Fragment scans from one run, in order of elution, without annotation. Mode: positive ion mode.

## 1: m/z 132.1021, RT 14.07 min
mass/charge | RA
86.0970 | 45.3
88.0051 | 17.8
97.0087 | 7.8
100.0134 | 8.1
110.0101 | 5.9
114.9574 | 8.8
116.9615 | 6.9
117.9562 | 4.7
120.0253 | 14.7
121.9702 | 5.9
132.1043 | 100.0

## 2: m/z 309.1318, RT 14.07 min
mass/charge | RA
80.9474 | 24.3
82.9450 | 19.2
107.9664 | 5.3
140.9022 | 4.9
175.0335 | 4.6
220.1091 | 4.9
239.9230 | 5.5
251.1298 | 4.2
271.0446 | 4.2
307.1542 | 2.4
307.1891 | 2.9
307.2638 | 4.0
309.1288 | 100.0

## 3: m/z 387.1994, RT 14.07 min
mass/charge | RA
80.9504 | 21.8
82.9430 | 4.6
150.9357 | 5.8
187.1943 | 6.8
207.1445 | 6.1
216.9043 | 5.2
218.9249 | 8.3
220.8679 | 3.7
223.1873 | 6.1
268.0997 | 6.1
283.1442 | 9.2
292.9547 | 4.0
319.1397 | 12.0
320.8631 | 5.2
323.1003 | 8.0
341.1826 | 5.5
342.7723 | 7.7
349.1804 | 8.0
383.8120 | 4.0
384.3272 | 4.3
385.1854 | 12.3
385.2572 | 84.4
387.2022 | 100.0

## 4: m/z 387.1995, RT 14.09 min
mass/charge | RA
80.9489 | 4.8
82.9467 | 6.4
90.9773 | 6.8
153.9653 | 7.0
191.1811 | 6.8
216.9202 | 2.4
223.8576 | 4.6
242.8447 | 6.4
255.0199 | 4.2
263.1620 | 4.4
273.0156 | 4.4
283.1507 | 5.3
295.1860 | 5.5
324.9702 | 5.9
339.1777 | 5.3
339.3416 | 4.2
341.1944 | 13.0
345.1750 | 4.0
383.9449 | 5.5
384.2357 | 3.5
385.2508 | 43.6
385.2943 | 18.3
387.1975 | 100.0

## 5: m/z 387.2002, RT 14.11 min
mass/charge | RA
81.0641 | 6.0
90.9745 | 4.2
216.9236 | 7.2
218.9832 | 7.0
249.9216 | 8.0
253.8782 | 8.2
283.1601 | 3.2
299.8652 | 4.7
316.9784 | 4.5
319.0533 | 5.7
319.0997 | 3.5
320.9377 | 5.7
329.0093 | 4.5
331.1027 | 5.5
341.1874 | 10.2
344.7775 | 3.2
359.1210 | 4.7
369.2836 | 3.2
384.8366 | 3.7
384.9977 | 8.5
385.0959 | 4.0
385.1824 | 7.5
385.2602 | 51.1
385.2890 | 32.2
385.3837 | 8.0
387.1996 | 100.0

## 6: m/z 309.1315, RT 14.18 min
mass/charge | RA
82.9451 | 9.7
90.9793 | 7.9
136.9784 | 7.5
140.8949 | 8.6
142.8901 | 7.1
147.1093 | 9.0
170.1901 | 9.0
236.1079 | 12.0
238.0522 | 9.7
268.9811 | 7.5
280.0073 | 6.4
289.1944 | 12.4
309.1299 | 100.0

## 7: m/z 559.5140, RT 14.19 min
mass/charge | RA
153.1523 | 0.6
163.0306 | 0.6
196.8653 | 0.8
208.9129 | 0.7
209.1585 | 1.0
267.9873 | 0.9
271.0998 | 1.0
298.0266 | 0.7
327.0502 | 0.7
367.2827 | 0.8
371.8834 | 0.8
388.8792 | 0.7
390.0606 | 0.7
392.8634 | 0.6
399.2376 | 0.7
405.8446 | 0.8
422.9719 | 0.6
432.7463 | 0.6
457.2765 | 0.6
471.1330 | 0.8
515.3158 | 2.3
524.3486 | 0.6
556.3605 | 1.6
556.5336 | 0.7
557.3422 | 1.6
557.4843 | 0.7
557.5150 | 1.1
559.5178 | 100.0

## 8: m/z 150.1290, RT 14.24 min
mass/charge | RA
80.9481 | 17.7
82.9426 | 4.5
91.0547 | 7.1
111.0685 | 6.9
124.0822 | 5.8
133.0863 | 11.4
150.1280 | 100.0

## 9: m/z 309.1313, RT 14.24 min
mass/charge | RA
80.9479 | 41.8
82.9442 | 13.9
111.1209 | 7.0
140.9096 | 9.4
242.9228 | 4.9
250.2631 | 7.3
261.0154 | 6.6
268.2904 | 6.6
269.3002 | 5.6
270.2744 | 7.7
285.0230 | 7.0
309.1306 | 100.0

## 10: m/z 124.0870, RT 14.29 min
mass/charge | RA
83.0612 | 1.5
124.0873 | 100.0

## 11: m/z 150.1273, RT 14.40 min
mass/charge | RA
80.9318 | 13.5
80.9477 | 4.6
82.9446 | 7.7
91.0547 | 10.1
110.0848 | 6.0
120.0763 | 4.8
134.0971 | 6.5
150.1295 | 100.0

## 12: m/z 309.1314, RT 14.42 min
mass/charge | RA
80.9405 | 11.3
142.9022 | 7.7
153.1658 | 9.1
169.0446 | 8.6
175.0368 | 10.0
184.8951 | 8.1
197.0469 | 12.2
214.1562 | 5.9
240.9005 | 7.7
266.8762 | 11.3
267.9779 | 10.4
268.3080 | 23.1
286.0082 | 9.5
307.1432 | 8.1
307.1937 | 16.3
309.1305 | 100.0

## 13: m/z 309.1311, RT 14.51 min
mass/charge | RA
82.9456 | 9.6
138.8996 | 8.4
140.9050 | 13.8
152.9919 | 11.1
182.8934 | 6.5
184.8835 | 5.4
208.8982 | 11.9
218.0982 | 6.1
235.1969 | 5.0
242.8463 | 6.9
249.2284 | 5.4
249.2522 | 6.1
266.1657 | 14.9
307.1140 | 6.1
307.2162 | 6.5
309.1321 | 100.0

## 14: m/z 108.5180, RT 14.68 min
mass/charge | RA
79.9363 | 13.9
88.0022 | 24.2
89.0117 | 17.5
96.0131 | 37.6
97.0056 | 27.8
98.0143 | 100.0
98.9493 | 11.3
100.0140 | 23.7

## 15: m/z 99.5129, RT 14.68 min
mass/charge | RA
79.0009 | 4.6
84.9481 | 2.1
88.0051 | 38.9
88.1038 | 2.8
89.0726 | 2.9
92.9461 | 2.5
97.0097 | 100.0
98.0074 | 26.2

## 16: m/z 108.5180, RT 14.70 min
mass/charge | RA
87.0048 | 54.1
88.0046 | 8.2
88.0748 | 13.4
88.9395 | 12.1
95.0308 | 14.7
96.0121 | 16.0
97.0094 | 41.6
97.8652 | 7.8
97.9072 | 10.8
98.0143 | 100.0
98.1193 | 5.6
98.9963 | 11.3
99.9480 | 16.9
100.9436 | 12.1
101.0111 | 10.8
105.0029 | 11.7
106.0165 | 27.3

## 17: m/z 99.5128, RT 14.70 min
mass/charge | RA
74.9401 | 3.8
78.9998 | 2.0
87.0050 | 8.3
88.0055 | 32.2
88.9824 | 2.1
89.0038 | 5.3
92.9497 | 3.4
96.0115 | 4.3
96.9283 | 2.5
97.0099 | 100.0
98.0061 | 13.3

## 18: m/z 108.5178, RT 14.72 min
mass/charge | RA
77.0041 | 11.6
87.0052 | 79.9
87.9094 | 4.4
88.0047 | 10.6
90.9464 | 5.5
95.9969 | 16.0
96.0095 | 25.2
97.0093 | 17.4
98.0141 | 100.0
99.9495 | 11.3
103.0160 | 11.6
106.0155 | 10.6

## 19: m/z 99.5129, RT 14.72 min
mass/charge | RA
74.9392 | 3.9
78.9982 | 5.5
87.0033 | 7.5
88.0043 | 28.2
88.0228 | 4.1
89.0031 | 11.1
89.9513 | 2.4
90.0056 | 5.7
90.9511 | 4.5
92.9474 | 4.8
95.9966 | 3.7
96.0092 | 10.7
97.0103 | 100.0
98.0076 | 24.7

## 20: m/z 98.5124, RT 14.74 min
mass/charge | RA
77.9989 | 16.6
78.9983 | 6.6
79.0167 | 5.1
86.0089 | 8.6
87.0037 | 66.7
88.0032 | 9.4
90.9451 | 6.6
92.9476 | 3.9
95.0306 | 5.8
96.0110 | 100.0
97.0099 | 55.6

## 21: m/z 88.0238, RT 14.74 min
mass/charge | RA
86.0113 | 65.2
86.5056 | 100.0

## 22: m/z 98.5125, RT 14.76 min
mass/charge | RA
77.9996 | 6.1
79.0004 | 6.9
86.0073 | 11.3
87.0052 | 100.0
88.0063 | 20.5
88.0225 | 8.6
89.9507 | 5.2
90.9494 | 14.8
91.0111 | 6.9
95.0334 | 5.8
96.0102 | 50.7
97.0092 | 41.6

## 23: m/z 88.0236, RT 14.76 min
mass/charge | RA
78.0007 | 17.5
86.0075 | 100.0
88.0259 | 16.2

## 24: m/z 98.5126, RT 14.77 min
mass/charge | RA
78.9997 | 3.0
86.0059 | 8.1
87.0046 | 81.7
87.0278 | 3.0
88.0066 | 2.8
89.0103 | 3.8
89.9553 | 2.6
89.9679 | 2.5
90.9481 | 9.3
92.9492 | 4.6
95.0132 | 2.8
96.0097 | 100.0
96.0624 | 2.6
97.0101 | 9.3

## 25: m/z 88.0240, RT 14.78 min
mass/charge | RA
74.9380 | 26.1
77.9999 | 70.6
78.0647 | 34.8
79.0213 | 29.3
86.0061 | 100.0

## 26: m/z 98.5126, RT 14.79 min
mass/charge | RA
78.0002 | 8.8
83.9721 | 3.1
86.0079 | 7.1
87.0047 | 89.9
88.0023 | 4.5
89.0094 | 2.3
90.0037 | 1.6
90.9477 | 7.6
95.0128 | 11.8
96.0099 | 100.0
97.0101 | 10.3

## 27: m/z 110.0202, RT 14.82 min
mass/charge | RA
77.9993 | 6.2
86.0079 | 4.4
87.0049 | 100.0
90.9485 | 2.0
95.0117 | 3.2
96.0100 | 58.8
96.9882 | 1.1
97.0093 | 3.0
98.0146 | 9.0
99.0134 | 22.6
99.9502 | 2.4
100.0134 | 2.3
105.0145 | 4.9
108.0183 | 1.2
110.0210 | 6.1

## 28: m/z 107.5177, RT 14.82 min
mass/charge | RA
77.9999 | 30.8
86.0072 | 95.6
87.0070 | 78.6
90.9052 | 11.3
93.0224 | 15.1
95.0108 | 100.0
95.0331 | 44.0
96.0087 | 40.9
96.1319 | 8.8
98.0104 | 8.2
99.0127 | 15.1
104.0075 | 10.1
105.0187 | 25.8

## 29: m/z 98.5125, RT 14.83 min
mass/charge | RA
86.0071 | 9.9
87.0047 | 100.0
87.0465 | 1.8
90.9465 | 7.1
91.0270 | 1.3
95.0147 | 3.8
96.0104 | 96.8
97.0108 | 3.0

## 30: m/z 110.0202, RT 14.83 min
mass/charge | RA
77.9998 | 7.9
82.9985 | 1.2
86.0070 | 2.4
87.0045 | 100.0
88.0066 | 2.0
90.9476 | 2.6
95.0111 | 1.2
96.0095 | 69.2
97.0090 | 3.6
98.0140 | 4.2
99.0137 | 23.8
99.9487 | 2.1
105.0158 | 7.0
106.0145 | 1.5
107.0174 | 2.8
108.0196 | 2.6
110.0202 | 8.5

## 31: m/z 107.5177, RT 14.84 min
mass/charge | RA
76.9995 | 16.9
81.9918 | 9.6
83.9279 | 7.3
86.0065 | 100.0
87.0071 | 11.1
95.0133 | 12.3
95.0737 | 5.4
96.0113 | 8.0
98.0119 | 23.4
98.9482 | 9.2
99.0128 | 10.7
102.0250 | 11.9

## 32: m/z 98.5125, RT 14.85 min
mass/charge | RA
78.0000 | 2.6
85.9941 | 1.4
86.0065 | 3.8
87.0049 | 100.0
88.0064 | 3.6
89.9649 | 1.2
90.0450 | 1.7
90.9494 | 3.0
91.9466 | 1.1
95.0088 | 2.8
96.0096 | 82.7
97.0110 | 6.6

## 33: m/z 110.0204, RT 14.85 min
mass/charge | RA
77.9996 | 5.8
82.9966 | 1.4
86.0072 | 4.3
86.9670 | 1.3
87.0048 | 100.0
88.0027 | 1.3
90.9482 | 2.2
95.0122 | 3.1
96.0098 | 61.8
97.0080 | 1.6
98.0147 | 5.7
99.0131 | 18.2
99.9499 | 3.9
105.0150 | 7.3
108.0191 | 3.4
110.0203 | 5.5

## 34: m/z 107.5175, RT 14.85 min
mass/charge | RA
84.0158 | 14.4
86.0063 | 32.3
87.0057 | 78.1
94.9813 | 7.5
95.0117 | 100.0
96.0052 | 12.4
97.9525 | 16.9
98.0154 | 18.9
98.9492 | 11.4
103.0161 | 15.9
104.0140 | 11.9
105.0167 | 12.9
105.0277 | 16.9

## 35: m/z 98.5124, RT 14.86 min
mass/charge | RA
77.9995 | 6.6
86.0058 | 2.6
86.0913 | 1.2
87.0048 | 100.0
90.9491 | 3.6
91.9123 | 1.2
95.0131 | 4.4
95.9466 | 1.2
95.9803 | 1.5
96.0102 | 91.4
97.0092 | 5.7

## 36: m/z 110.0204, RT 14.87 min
mass/charge | RA
77.9999 | 4.9
86.0071 | 3.3
87.0047 | 100.0
90.9483 | 3.4
95.0130 | 2.8
96.0097 | 69.7
97.0102 | 2.2
98.0140 | 11.8
99.0139 | 25.1
99.9464 | 3.1
105.0151 | 6.7
106.0154 | 2.8
108.0172 | 2.8
110.0204 | 6.9

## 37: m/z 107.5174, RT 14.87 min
mass/charge | RA
81.9993 | 13.0
86.0063 | 100.0
87.0022 | 18.0
95.0084 | 33.3
96.0094 | 34.1
98.0144 | 11.5

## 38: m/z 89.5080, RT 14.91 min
mass/charge | RA
77.0098 | 1.1
77.9995 | 3.2
79.0182 | 1.3
86.0075 | 2.3
87.0048 | 100.0
87.0363 | 1.4
88.0061 | 2.0

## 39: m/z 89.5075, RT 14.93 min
mass/charge | RA
77.9965 | 3.6
82.9967 | 1.7
86.0076 | 4.8
87.0052 | 100.0

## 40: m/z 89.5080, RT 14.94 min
mass/charge | RA
77.0111 | 1.5
78.0016 | 7.1
82.9989 | 1.0
86.0069 | 3.6
86.0447 | 1.7
87.0049 | 100.0
88.0067 | 2.9

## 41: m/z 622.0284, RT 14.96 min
mass/charge | RA
123.9969 | 10.0
204.9710 | 7.2
239.9521 | 6.4
243.9452 | 8.4
245.9415 | 6.0
246.9211 | 8.6
247.9335 | 13.0
265.9471 | 5.6
269.9345 | 12.5
272.9387 | 6.6
289.9452 | 11.6
290.9348 | 7.0
309.9569 | 7.6
309.9872 | 6.2
328.8603 | 6.0
329.9340 | 5.6
351.9649 | 8.4
393.9708 | 10.0
411.9626 | 6.2
413.9696 | 5.6
460.0161 | 6.2
476.0060 | 6.0
524.7134 | 8.6
532.7938 | 6.4
541.0430 | 11.4
545.7368 | 6.2
548.6539 | 5.6
622.0214 | 100.0

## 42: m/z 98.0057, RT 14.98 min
mass/charge | RA
74.9388 | 4.6
76.9337 | 3.3
78.0002 | 12.3
85.0057 | 4.1
86.0085 | 11.0
87.0051 | 100.0
88.0094 | 9.5
88.9528 | 8.2
90.9456 | 9.1
92.9379 | 5.4
95.0024 | 5.6
96.0107 | 39.6

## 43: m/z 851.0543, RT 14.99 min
mass/charge | RA
154.9951 | 7.2
184.9629 | 7.8
187.0798 | 7.0
194.9213 | 10.0
236.9575 | 16.2
245.9371 | 8.1
255.9747 | 7.2
317.9438 | 9.2
319.9258 | 7.2
334.9722 | 7.2
346.9849 | 8.6
359.9439 | 12.5
404.9208 | 7.0
431.9528 | 9.2
471.9616 | 10.6
483.9677 | 8.1
563.9689 | 9.7
573.6133 | 7.5
635.9681 | 12.5
675.9858 | 45.1
676.9644 | 7.5
743.1300 | 7.0
748.9036 | 7.0
785.0330 | 6.7
807.9971 | 100.0
808.0688 | 12.3
808.9800 | 20.6
851.0590 | 19.2

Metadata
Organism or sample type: Mus musculus
Mass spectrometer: maXis
Material: cecum
Treatment: saline control
Dataset: CalTech murine model autism study
